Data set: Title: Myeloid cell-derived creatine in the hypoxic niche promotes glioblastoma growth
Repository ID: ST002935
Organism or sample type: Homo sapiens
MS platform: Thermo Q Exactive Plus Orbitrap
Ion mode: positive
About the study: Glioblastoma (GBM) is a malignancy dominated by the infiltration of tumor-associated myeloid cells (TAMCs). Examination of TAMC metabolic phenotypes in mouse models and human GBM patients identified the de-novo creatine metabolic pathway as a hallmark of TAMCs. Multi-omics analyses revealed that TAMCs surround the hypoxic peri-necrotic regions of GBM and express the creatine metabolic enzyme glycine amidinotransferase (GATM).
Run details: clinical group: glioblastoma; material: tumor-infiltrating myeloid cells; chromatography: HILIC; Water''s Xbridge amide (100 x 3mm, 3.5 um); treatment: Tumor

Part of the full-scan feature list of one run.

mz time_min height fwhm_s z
328.197 13.89 1.5e4 10 -
112.087 13.89 9.8e3 20 -
83.058 13.93 5.4e4 24 -
204.087 13.93 1.3e4 32 -
151.123 13.93 1.3e4 18 -
310.829 13.96 6.8e4 153 -
316.865 13.96 2.9e4 66 -
132.097 13.96 2.4e4 251 -
213.153 13.96 1.4e4 16 -
180.102 13.96 1.4e4 18 -
301.187 13.96 1.3e4 62 -
199.001 13.96 1.2e4 40 -
174.149 13.96 1.0e4 12 -
270.243 13.96 1.0e4 12 -
564.358 13.99 1.6e4 70 -
392.821 13.99 1.5e4 30 -
112.076 13.99 1.5e4 92 -
164.008 13.99 1.5e4 34 -
146.060 13.99 1.3e4 24 -
230.150 13.99 1.2e4 18 -
129.074 13.99 1.2e4 34 -
133.097 14.03 1.5e4 18 -
312.827 14.03 1.5e4 54 -
258.279 14.03 1.4e4 28 -
276.217 14.03 1.4e4 52 -
640.461 14.03 1.3e4 42 -
508.003 14.06 3.0e4 42 -
151.062 14.06 2.0e4 103 -
300.863 14.06 1.4e4 34 -
246.181 14.06 1.0e4 16 -
153.066 14.09 2.1e4 157 -
118.077 14.09 1.1e4 18 -
316.837 14.13 2.4e4 104 -
154.097 14.13 1.9e4 197 -
93.045 14.13 1.6e4 110 -
290.269 14.13 1.5e4 54 -
133.032 14.13 1.5e4 30 -
409.183 14.13 1.4e4 24 -
202.107 14.13 1.3e4 28 -
338.174 14.13 1.1e4 20 -
